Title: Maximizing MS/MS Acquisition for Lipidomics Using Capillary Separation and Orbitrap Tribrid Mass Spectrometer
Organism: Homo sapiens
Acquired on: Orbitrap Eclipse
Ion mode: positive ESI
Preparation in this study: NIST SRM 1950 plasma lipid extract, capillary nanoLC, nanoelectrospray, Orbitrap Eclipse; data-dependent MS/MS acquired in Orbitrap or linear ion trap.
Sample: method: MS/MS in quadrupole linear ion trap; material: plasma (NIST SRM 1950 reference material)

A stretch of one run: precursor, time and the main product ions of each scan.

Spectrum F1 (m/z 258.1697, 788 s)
```text
  241.1580 89
  231.1351 45
  217.0170 43
  213.1190 45
  202.9230 38
  199.0380 42
  189.1680 25
  175.0710 49
  173.1450 100
  161.1491 26
  159.0311 37
  149.0710 29
  147.0970 37
  144.9870 29
  136.9960 25
  135.1350 46
  133.1060 24
  129.0110 42
  123.1240 57
  121.0570 43
  111.0340 79
  104.9400 30
  100.9911 41
  99.0900 33
  81.0630 27
  69.0510 31
  57.0320 46
  54.9700 22
```

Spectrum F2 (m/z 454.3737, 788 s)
```text
  436.1750 7
  408.1901 4
  401.4480 3
  354.7971 3
  354.1931 100
  339.3360 3
  314.1800 20
  281.1610 14
  239.2011 10
  227.2381 3
  209.9310 3
  195.1810 13
  174.1740 9
  170.1960 4
  169.1130 3
  156.0961 56
  142.1420 64
  133.0240 6
  123.0970 4
  102.1110 4
  101.0070 2
  100.0620 20
  89.1140 3
  85.0270 3
  81.1090 5
  73.0111 3
  59.0371 3
  57.8970 4
```

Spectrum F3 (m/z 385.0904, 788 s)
```text
  334.8950 6
  313.0370 7
  299.0360 24
  295.1010 13
  285.1040 6
  284.2730 3
  281.0070 4
  239.0681 40
  234.2320 5
  227.0520 18
  225.0540 100
  221.1340 42
  215.9800 3
  203.1310 2
  202.0940 6
  193.1771 4
  170.0391 2
  166.9610 14
  160.0040 4
  149.0100 16
  123.1601 8
  119.0640 28
  102.0831 15
  99.0320 19
  95.1190 2
  91.0470 15
  81.0360 4
  73.0401 15
```

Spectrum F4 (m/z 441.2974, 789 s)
```text
  352.1750 17
  134.9820 6
  123.0650 3
  119.0130 100
  98.9690 43
  85.1070 2
```

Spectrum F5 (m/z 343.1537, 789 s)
```text
  325.1331 22
  307.2040 9
  297.0480 7
  282.9901 11
  269.1880 8
  251.1750 6
  247.2100 6
  243.0501 6
  240.1131 14
  201.9481 11
  197.0461 9
  174.9341 9
  163.0551 100
  158.8920 7
  144.9691 10
  143.0301 11
  123.0630 14
  121.1480 10
  110.9680 6
  105.0220 61
  102.0741 7
  98.9650 8
  95.1200 11
  92.9450 7
  91.0041 29
  85.0460 14
  73.0201 36
  56.9940 11
```

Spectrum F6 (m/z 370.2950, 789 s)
```text
  328.0500 4
  311.2031 12
  300.0870 11
  299.0210 5
  209.1710 4
  191.1600 6
  167.9920 6
  167.0571 7
  149.9970 6
  149.0860 12
  144.1840 4
  135.0791 2
  121.0640 4
  109.0610 3
  95.1320 2
  84.9990 100
  83.0820 2
  59.9810 15
```

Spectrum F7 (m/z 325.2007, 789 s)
```text
  307.3560 8
  307.0101 6
  289.2130 6
  269.0690 24
  265.1591 10
  251.0690 21
  237.1391 100
  223.0800 14
  209.1720 97
  195.2330 8
  181.0550 10
  179.1550 7
  167.0500 5
  163.1210 7
  152.9540 5
  135.1260 10
  123.0680 16
  120.9950 6
  111.1080 10
  108.9880 6
  99.1261 5
  97.1201 8
  85.0440 9
  83.0841 13
  81.0171 6
  71.0870 6
  69.0051 6
  56.9741 23
```

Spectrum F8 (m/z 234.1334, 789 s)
```text
  218.9881 5
  217.0771 91
  216.2651 6
  206.1041 14
  199.0921 12
  191.9191 6
  178.0910 10
  174.0850 6
  172.9590 100
  157.9431 4
  155.0420 85
  147.0420 9
  139.0420 5
  129.0070 11
  121.9861 6
  112.9770 4
  111.0670 62
  107.1220 4
  104.9510 5
  101.0031 11
  99.1000 11
  97.0730 5
  89.0971 8
  82.9830 17
  71.0040 7
  69.0610 6
  59.0190 5
  54.9341 30
```

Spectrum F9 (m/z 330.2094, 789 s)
```text
  295.2201 10
  277.3260 12
  267.1301 19
  249.1071 12
  241.1561 7
  179.0250 8
  167.0640 7
  165.0280 10
  159.0161 8
  148.9830 54
  140.9980 7
  131.1100 15
  123.1170 16
  121.1290 13
  113.0201 26
  109.0090 14
  107.0420 7
  98.9731 16
  97.0461 11
  95.0530 41
  93.0140 9
  91.0971 100
  84.9901 22
  81.0790 13
  71.0510 7
  68.9810 7
  67.0170 35
  56.9161 12
```

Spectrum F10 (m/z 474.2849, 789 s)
```text
  457.0450 3
  456.1540 3
  439.2041 3
  415.2260 3
  260.1320 7
  237.1090 2
  226.0170 3
  215.8900 4
  213.1690 2
  211.2310 2
  175.1210 2
  135.0540 11
  133.0110 6
  129.0510 3
  123.0771 8
  119.0691 100
  102.0851 2
  99.0641 3
  85.0240 3
  59.9011 21
  58.9390 2
```

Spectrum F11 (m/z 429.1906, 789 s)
```text
  411.4810 5
  411.0850 5
  358.9490 72
  341.1170 13
  331.2030 13
  325.2411 5
  224.9550 4
  208.9380 12
  205.0641 15
  204.1110 29
  203.0370 20
  186.1870 7
  185.0180 6
  167.2190 5
  166.9080 7
  149.0840 19
  141.0411 4
  140.0220 10
  139.0711 6
  135.1580 6
  133.0291 100
  123.0620 4
  121.0031 4
  119.1350 95
  99.0490 39
  72.9480 16
  71.0450 7
  57.0340 5
```

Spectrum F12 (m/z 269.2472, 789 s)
```text
  253.0100 22
  242.0340 20
  234.1600 15
  213.9970 22
  210.0210 36
  192.2150 20
  164.1341 24
  158.1890 40
  150.1631 17
  149.0200 21
  138.0750 19
  137.0940 28
  124.1421 29
  123.0890 32
  119.0940 23
  112.0340 15
  111.1070 21
  110.0410 28
  109.0470 47
  100.0260 73
  99.0540 100
  88.0510 21
  81.9850 19
  80.9910 36
  71.0461 26
  68.9640 60
  56.9841 56
  54.9821 47
```

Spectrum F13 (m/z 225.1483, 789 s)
```text
  210.9350 4
  209.1550 8
  207.1391 7
  197.1010 7
  183.0050 3
  164.9940 6
  155.0580 5
  147.0231 15
  141.1080 3
  136.9841 6
  123.1200 10
  121.0080 3
  119.0820 4
  111.1120 3
  109.1031 9
  104.9751 74
  99.0151 4
  97.0200 5
  95.0420 15
  85.0601 7
  83.1050 6
  81.0640 43
  79.0730 11
  70.9990 5
  68.9810 11
  67.0640 4
  57.0000 19
  54.9250 100
```

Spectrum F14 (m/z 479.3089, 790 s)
```text
  385.3640 33
  372.1880 56
  334.7120 65
  302.0291 59
  301.2000 32
  300.7770 37
  300.0460 35
  299.0870 40
  298.0660 54
  285.2471 41
  284.1910 36
  242.0080 36
  241.1261 29
  240.0540 36
  228.1760 44
  227.0250 42
  226.0720 37
  225.1940 33
  223.0401 35
  222.1871 39
  202.0930 100
  183.9561 36
  167.0160 31
  149.9700 29
  149.0730 51
  133.0921 33
  123.1620 85
  102.0630 71
```

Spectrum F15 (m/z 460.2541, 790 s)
```text
  442.2541 6
  415.1670 6
  300.0310 12
  298.9980 12
  249.1740 7
  246.1610 17
  239.0760 14
  226.1200 13
  224.9780 17
  222.0340 13
  221.0620 8
  216.1320 20
  177.1631 5
  168.0350 7
  167.0260 9
  164.9910 5
  150.0010 5
  149.0940 14
  147.0720 6
  135.1470 20
  132.9700 10
  123.1640 8
  121.0350 5
  120.1090 6
  119.0741 100
  90.9871 5
  73.0040 7
  68.9831 6
```

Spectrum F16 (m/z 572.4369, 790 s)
```text
  555.3550 7
  554.2360 3
  537.2930 2
  484.9020 2
  469.4441 3
  467.4151 3
  415.1850 4
  384.1190 2
  383.2940 100
  372.3011 5
  307.1021 2
  235.2491 2
  201.9751 2
  177.0101 4
  173.1130 8
  155.0381 7
  137.0580 3
  133.0270 20
  118.9750 5
  109.0980 19
  102.1221 6
  89.1071 15
  87.0971 2
  83.0231 3
  70.9550 6
  67.0390 3
```

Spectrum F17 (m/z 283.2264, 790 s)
```text
  265.1620 2
  142.0390 100
  88.0721 34
  69.0011 2
  56.9511 3
  54.9600 11
```

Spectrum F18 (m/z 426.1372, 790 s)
```text
  409.2021 10
  408.1820 9
  391.3400 9
  380.1201 10
  349.1000 30
  319.1911 8
  288.9920 7
  271.1030 67
  264.7970 6
  230.8151 11
  229.0311 100
  228.2420 7
  221.0611 9
  215.9950 6
  210.0930 7
  202.0740 10
  195.1191 10
  192.9931 8
  184.1240 6
  143.0780 7
  133.0330 9
  101.1011 16
  100.0450 8
  99.0371 8
  82.9780 8
  71.0690 7
  59.0650 7
  57.0480 10
```

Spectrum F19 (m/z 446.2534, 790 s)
```text
  430.8841 4
  429.2940 6
  389.2771 3
  361.0530 47
  360.1340 9
  359.1340 9
  353.2740 3
  345.0790 4
  343.0201 7
  341.9210 3
  239.0130 3
  225.0161 4
  223.0891 7
  168.9841 4
  167.0410 14
  151.0961 5
  149.0290 100
  136.0650 5
  135.1020 5
  133.0510 21
  118.9700 18
  116.9951 3
  99.0650 14
  91.0580 11
  85.1050 24
  72.8960 11
  69.0750 4
  56.9581 14
```

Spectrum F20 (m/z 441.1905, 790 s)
```text
  424.3420 7
  407.1901 16
  392.3080 8
  389.4690 9
  389.1600 8
  371.1090 12
  353.3350 8
  352.9130 13
  342.1291 8
  335.2191 52
  327.1311 8
  291.8421 11
  285.2160 11
  234.1051 9
  228.0791 16
  217.1200 11
  216.1210 21
  202.1240 29
  123.0810 26
  120.1410 56
  119.0640 100
  114.9181 11
  102.1320 41
  99.9660 23
  98.9861 35
  88.0600 14
  81.0981 10
  73.9470 7
```

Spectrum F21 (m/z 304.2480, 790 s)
```text
  286.1110 13
  276.0880 4
  269.0760 4
  256.2330 17
  231.1280 4
  214.9560 6
  212.2520 97
  199.1331 6
  191.0471 4
  182.0591 6
  174.9491 6
  171.0290 4
  153.0670 4
  134.9450 4
  123.1251 5
  121.9941 4
  121.1330 4
  112.9731 20
  111.0601 100
  98.9390 9
  91.0841 80
  84.9780 6
  80.9710 4
  70.9030 5
  69.0141 46
  57.9390 23
  56.9590 10
  54.9180 4
```

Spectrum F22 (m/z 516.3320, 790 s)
```text
  415.2461 4
  184.0630 3
  135.1241 3
  119.0640 32
  102.1320 100
  85.0601 8
```

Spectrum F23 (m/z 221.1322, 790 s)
```text
  203.1021 5
  193.0840 20
  179.0760 38
  175.1030 12
  164.9910 49
  161.0721 26
  151.0271 13
  147.0760 6
  143.0721 54
  137.0680 60
  133.1411 12
  128.0930 5
  125.0851 8
  123.0591 8
  121.0871 3
  119.1150 5
  111.1000 7
  109.0740 6
  105.1070 18
  95.0380 22
  93.0580 4
  91.0441 100
  83.0240 3
  75.0500 4
  73.0260 78
  56.9881 61
  54.9591 4
  42.9290 5
```

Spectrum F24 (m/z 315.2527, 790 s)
```text
  299.1260 14
  297.1570 22
  269.1990 26
  227.1610 34
  226.2060 35
  225.0240 59
  223.1130 24
  203.0501 71
  202.0110 13
  187.1440 98
  185.0771 28
  150.9530 31
  150.1060 41
  148.9440 59
  139.0740 54
  133.0980 23
  123.0141 13
  111.0940 14
  109.0891 13
  104.9500 12
  102.1250 16
  93.0991 26
  92.0701 73
  91.0950 100
  71.0031 22
  69.0750 16
  57.0250 37
  54.9100 33
```

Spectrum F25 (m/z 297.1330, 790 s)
```text
  283.0110 70
  281.0721 49
  279.1950 30
  229.0571 13
  227.0381 100
  226.0880 23
  225.0161 42
  151.0730 12
  149.0280 14
  137.0960 13
  135.0701 14
  133.0910 88
  123.0741 16
  121.1090 14
  111.1020 13
  109.0161 17
  97.1111 12
  93.0750 12
  91.1070 27
  85.0441 13
  83.1151 20
  81.0890 24
  73.0770 31
  71.0620 13
  68.9991 21
  66.9710 10
  56.9781 26
  54.9950 29
```

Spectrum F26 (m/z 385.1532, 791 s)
```text
  369.2921 13
  341.1920 8
  331.0970 100
  327.1220 15
  315.1050 9
  301.0260 20
  296.9980 14
  283.2400 8
  275.1510 9
  274.8460 9
  241.0560 31
  240.0710 12
  238.9990 21
  231.1390 11
  228.9990 16
  226.9730 59
  225.9300 14
  225.1180 45
  223.1570 33
  222.1260 9
  221.0901 13
  193.1061 8
  174.9890 20
  169.0470 12
  166.9861 15
  148.9711 20
  90.9800 17
  72.9020 14
```

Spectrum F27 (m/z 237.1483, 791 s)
```text
  237.1470 100
  219.9490 20
  219.1230 21
  209.1051 17
  195.1531 17
  191.0970 22
  180.9730 30
  177.1450 13
  163.0200 15
  153.0120 17
  149.0120 16
  140.8870 16
  137.0481 13
  135.0670 24
  133.1311 13
  124.9930 20
  123.1090 13
  121.0440 24
  111.1210 24
  109.1000 25
  104.9990 20
  95.0650 26
  93.0900 17
  83.0981 28
  68.9210 19
  58.8980 13
  57.0351 41
  54.9950 14
```

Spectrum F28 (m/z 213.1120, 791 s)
```text
  194.9951 12
  185.0221 16
  177.2251 16
  171.0320 40
  156.9900 38
  143.0760 23
  141.1090 19
  139.0090 21
  137.0460 19
  131.0081 23
  128.9750 20
  126.9620 13
  126.0540 24
  125.0370 33
  121.0590 21
  109.1240 22
  107.1401 30
  105.0630 15
  99.0120 33
  97.0450 48
  95.0710 38
  93.0060 21
  83.0200 38
  81.0021 28
  69.0321 100
  66.9741 13
  56.9230 83
  54.9160 50
```

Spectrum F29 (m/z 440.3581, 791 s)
```text
  423.3791 33
  423.0350 12
  422.2281 20
  404.2890 16
  387.2620 20
  299.1980 24
  298.8800 21
  283.2430 45
  239.8840 13
  210.0690 15
  202.0400 15
  184.1850 35
  176.9021 14
  164.1270 17
  142.9141 14
  132.9731 65
  120.0820 13
  119.1250 97
  115.0460 12
  104.0570 28
  102.0710 18
  100.0891 18
  88.9420 100
  85.1070 65
  83.0790 22
  71.0970 33
  58.9850 42
  56.9070 29
```

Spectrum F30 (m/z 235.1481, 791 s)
```text
  235.1490 100
  220.1201 1
  219.1510 1
  218.1030 1
  217.1440 3
  193.1270 1
  189.1741 1
  179.1750 43
  161.1060 2
  157.1131 1
  151.0080 1
  149.1170 1
  147.0481 1
  135.0580 2
  133.0830 1
  122.9610 4
  121.1170 2
  119.1500 2
  107.0120 1
  105.0070 3
  101.0600 1
  95.0620 3
  93.1180 1
  91.0330 4
  81.0610 2
  68.9730 1
  67.0741 1
  56.9440 39
```

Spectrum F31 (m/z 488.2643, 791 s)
```text
  471.3210 12
  430.9730 5
  425.1950 9
  419.1060 14
  418.7490 7
  377.0280 6
  340.9391 7
  340.2941 6
  339.1200 8
  327.1931 6
  309.3050 6
  291.1991 6
  285.2141 13
  232.2400 7
  149.0070 6
  143.1810 6
  135.0060 18
  123.0210 12
  121.0870 6
  120.1490 46
  119.1441 100
  101.1111 6
  94.8771 6
  91.1290 5
  87.9350 5
  85.0201 7
  75.0111 16
  74.0790 46
```

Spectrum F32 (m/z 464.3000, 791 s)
```text
  447.2061 6
  446.0930 6
  431.2070 36
  429.0920 7
  405.1841 5
  361.0041 100
  359.9400 12
  359.0530 22
  344.9680 4
  343.0960 14
  335.2391 4
  312.6990 5
  285.1860 12
  223.0471 4
  202.0881 8
  171.1321 7
  167.0950 7
  148.9900 16
  141.0891 34
  133.0120 6
  123.0530 9
  119.1561 6
  102.1091 9
  95.0481 5
  91.0430 12
  80.9501 5
  73.9230 4
  72.9620 16
```

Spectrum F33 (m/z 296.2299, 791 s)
```text
  278.1060 10
  240.0250 4
  227.9270 17
  227.0000 15
  226.0350 100
  224.9830 44
  222.9710 4
  222.1201 9
  194.2090 8
  176.1391 4
  166.0500 5
  138.0441 4
  136.9930 5
  133.0280 5
  124.0530 4
  123.0430 4
  95.0460 6
  92.1060 14
  91.0020 22
  86.9610 7
  82.9710 5
  81.0611 4
  74.0800 11
  73.0810 18
  58.9470 7
  57.9640 5
  56.9540 12
  54.9890 3
```

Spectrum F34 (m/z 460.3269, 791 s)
```text
  443.2880 9
  412.1440 6
  370.0540 7
  359.2740 5
  300.1130 17
  281.0721 10
  249.2160 9
  246.0980 13
  240.0430 18
  239.2630 9
  238.9230 11
  226.0770 13
  224.9960 17
  222.0180 6
  221.0180 7
  216.0830 13
  167.0430 14
  164.9630 8
  149.9930 7
  148.9360 13
  135.0491 24
  133.1671 15
  123.0800 11
  119.9990 7
  119.0640 100
  102.1160 6
  91.0640 6
  89.0340 9
```

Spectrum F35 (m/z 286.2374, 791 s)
```text
  269.8700 12
  269.2921 13
  268.2621 74
  251.1060 32
  244.0921 11
  233.1010 14
  200.9710 100
  191.1521 11
  172.9550 10
  163.0790 15
  155.1011 14
  149.0980 9
  143.0750 11
  137.1610 10
  134.9810 23
  123.1520 29
  111.1330 20
  109.0980 27
  107.0921 12
  98.9931 11
  95.0860 20
  86.0131 16
  85.0281 27
  83.1190 20
  80.9831 18
  71.0560 11
  69.0570 22
  56.9760 49
```

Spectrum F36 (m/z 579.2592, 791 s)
```text
  579.2560 51
  561.2810 7
  547.4240 5
  534.4380 3
  533.1530 4
  523.1340 8
  512.5280 4
  437.2570 4
  427.0370 4
  422.2150 4
  411.2020 7
  410.8720 4
  337.3170 5
  335.2710 5
  310.2780 5
  279.2770 4
  239.1271 3
  237.1970 4
  223.0820 4
  170.9571 4
  164.9311 5
  163.1990 4
  149.0221 9
  133.0860 100
  119.0760 16
  111.0151 5
  82.9820 5
  73.0080 5
```

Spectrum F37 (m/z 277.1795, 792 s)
```text
  261.2300 7
  260.2111 7
  236.1510 45
  232.2830 7
  222.0530 100
  221.0030 23
  204.0041 6
  194.0120 21
  180.1381 8
  176.1371 8
  172.2121 7
  166.0401 26
  164.9771 15
  163.1821 8
  162.0630 14
  159.9031 6
  148.0091 6
  138.1190 8
  137.0391 15
  133.0621 7
  123.0671 11
  109.1120 9
  95.1031 14
  81.0660 21
  66.9661 13
  59.9901 24
  57.9820 15
  56.9810 40
```

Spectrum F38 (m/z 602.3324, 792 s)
```text
  586.4920 7
  299.9660 4
  298.9601 3
  188.9880 3
  119.9840 30
  119.0290 100
  111.0330 3
  89.0760 2
```

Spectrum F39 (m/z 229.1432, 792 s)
```text
  211.1531 8
  201.0940 5
  182.9651 5
  173.0390 7
  159.0121 5
  154.9980 4
  150.9660 10
  146.9931 4
  145.0990 13
  131.1531 4
  123.0560 5
  121.1031 4
  115.0700 15
  114.0691 17
  109.0930 11
  108.0411 24
  105.0161 7
  100.1210 100
  97.1100 6
  95.0760 16
  83.0561 13
  80.9720 7
  73.0510 6
  71.0010 5
  69.0060 25
  67.0510 8
  56.9510 11
  54.9610 19
```

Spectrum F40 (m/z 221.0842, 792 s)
```text
  209.1220 6
  208.1150 3
  205.0920 5
  194.8501 4
  181.1530 3
  177.0591 8
  167.1230 8
  165.0920 3
  163.0080 4
  149.0240 100
  145.0890 4
  139.0600 3
  135.0711 5
  123.0110 3
  121.1090 5
  109.0740 4
  107.0711 5
  105.0460 4
  95.1020 5
  93.0810 8
  91.9591 3
  91.0710 15
  83.0511 4
  81.0970 4
  75.0271 7
  73.0411 16
  56.9681 9
  44.9431 5
```

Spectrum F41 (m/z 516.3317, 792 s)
```text
  499.2971 7
  485.2191 6
  423.1660 4
  416.3220 4
  392.3621 5
  391.8140 5
  385.2801 5
  330.9521 5
  298.2590 4
  285.1650 10
  284.7220 18
  284.2120 4
  239.0450 7
  224.9960 11
  221.0630 10
  216.0770 9
  203.0820 6
  202.1001 21
  184.0931 8
  159.0541 5
  123.0760 10
  121.0660 4
  120.0391 8
  119.1111 24
  103.1190 29
  102.1070 100
  85.0550 8
  81.1060 5
```

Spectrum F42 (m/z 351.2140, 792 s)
```text
  334.6870 48
  333.2650 100
  309.0800 25
  293.1450 22
  291.1550 21
  277.2350 29
  231.1310 23
  228.1191 37
  219.1960 73
  202.1331 58
  193.2060 45
  184.1370 35
  175.2270 23
  172.0081 34
  171.0710 21
  143.0070 52
  133.0740 71
  123.1161 70
  109.0140 28
  102.1411 87
  95.1200 25
  84.0910 18
  83.0881 23
  81.0750 27
  71.1030 21
  66.9680 26
  58.9590 22
  56.9720 46
```

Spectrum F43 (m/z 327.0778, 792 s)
```text
  311.3271 5
  255.0210 5
  252.0390 8
  251.0341 4
  239.0560 100
  238.0260 4
  234.0660 20
  233.0660 11
  230.2020 5
  228.9950 4
  225.0630 27
  221.1040 68
  215.1710 4
  202.1480 13
  176.0850 5
  172.1090 5
  153.9811 10
  153.0581 8
  143.1480 6
  123.0690 14
  99.0060 22
  90.8880 4
  90.1021 5
  84.9950 5
  81.0910 8
  73.0130 7
  69.0230 4
  56.9630 16
```

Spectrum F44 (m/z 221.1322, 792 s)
```text
  207.1120 10
  204.1520 16
  194.0500 25
  193.0681 7
  180.0690 34
  176.1111 15
  166.0320 35
  165.0930 18
  162.1550 22
  152.0950 12
  148.0900 6
  144.0950 59
  143.0730 40
  138.0811 28
  137.0871 18
  133.9780 6
  129.0850 9
  105.9951 11
  104.9430 12
  96.0360 9
  95.0930 12
  92.0650 70
  91.0670 100
  86.9570 10
  74.0331 36
  73.0020 77
  58.0111 23
  56.9211 54
```

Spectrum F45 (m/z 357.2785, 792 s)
```text
  339.1930 36
  321.3051 16
  287.0251 100
  286.2120 16
  283.2220 23
  261.2020 16
  257.2610 29
  247.2101 23
  215.0681 23
  193.1391 18
  175.0241 17
  163.1091 31
  161.1891 28
  149.0750 31
  142.9470 21
  134.9830 37
  123.0331 28
  121.0100 18
  119.1261 17
  108.9680 21
  99.0410 32
  95.0040 20
  93.0580 22
  90.9960 67
  84.9920 19
  82.9760 17
  81.0321 29
  72.9840 48
```

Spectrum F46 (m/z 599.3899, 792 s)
```text
  581.3710 14
  541.0701 14
  528.7750 12
  525.2720 11
  499.3900 28
  479.2070 11
  467.1521 14
  410.3180 9
  385.4751 23
  385.1210 49
  372.3521 9
  324.9690 9
  302.2740 13
  298.2980 98
  287.1011 14
  270.9450 12
  216.0640 60
  202.1021 13
  200.1081 13
  197.1960 10
  184.2191 100
  166.0851 21
  133.0771 12
  124.9960 10
  123.0200 30
  118.9381 19
  111.0090 9
  89.0601 16
```

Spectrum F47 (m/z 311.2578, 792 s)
```text
  293.2281 14
  275.1590 5
  265.0941 4
  251.0270 5
  239.0860 100
  237.1810 4
  227.1690 9
  225.0160 41
  223.1751 4
  221.1070 68
  180.9991 4
  134.9740 6
  123.1070 5
  121.1200 6
  111.0621 7
  109.0591 7
  101.0300 5
  97.1080 9
  95.0950 4
  91.0610 19
  84.9911 14
  83.0881 7
  72.9790 15
  71.0651 5
  69.0031 6
  66.9781 5
  57.0140 12
  54.9640 4
```

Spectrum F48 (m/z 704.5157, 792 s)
```text
  676.3880 10
  650.4000 9
  644.4221 8
  641.0311 10
  627.1740 9
  598.1520 10
  596.9620 14
  549.4660 8
  541.2810 8
  534.7940 10
  487.9380 8
  450.9740 13
  436.2870 9
  435.2120 8
  373.1091 14
  309.1430 10
  281.0351 11
  221.9320 9
  187.1370 8
  184.0370 26
  177.2091 35
  165.0560 10
  133.1290 100
  123.0690 11
  117.1061 13
  89.1171 41
  72.9511 11
  71.0181 25
```

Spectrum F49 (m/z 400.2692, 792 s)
```text
  355.2010 3
  277.2870 3
  267.2300 4
  249.1300 3
  221.0500 2
  198.9700 4
  129.0590 3
  120.0831 60
  119.0910 100
  111.0040 4
  88.1180 16
  71.0111 2
  56.9900 5
```

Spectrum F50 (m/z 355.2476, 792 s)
```text
  337.1441 7
  299.1290 5
  284.9760 100
  277.1230 5
  268.9140 20
  267.1190 8
  249.1770 8
  221.0870 4
  195.0300 4
  185.0220 6
  173.1720 7
  164.9550 7
  161.1170 5
  157.0530 8
  151.0370 7
  147.0210 5
  135.0200 8
  123.0870 6
  121.1011 5
  118.9870 18
  109.0451 5
  102.9741 13
  97.0460 5
  91.0181 67
  73.0661 74
  67.0600 5
  59.0071 4
  56.9800 12
```

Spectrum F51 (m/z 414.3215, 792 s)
```text
  384.6600 3
  379.3680 4
  361.1920 6
  343.0360 4
  333.1641 3
  300.9120 3
  279.0740 3
  263.1260 8
  175.1591 3
  135.0190 17
  134.0500 9
  133.0570 17
  129.0570 3
  125.1540 4
  123.0551 4
  120.0870 10
  119.1090 100
  113.0541 3
  111.0860 12
  102.0500 64
  101.0831 3
  100.0870 4
  94.9830 3
  87.9820 9
  84.9911 16
  82.9870 6
  69.0950 4
  59.9250 3
```
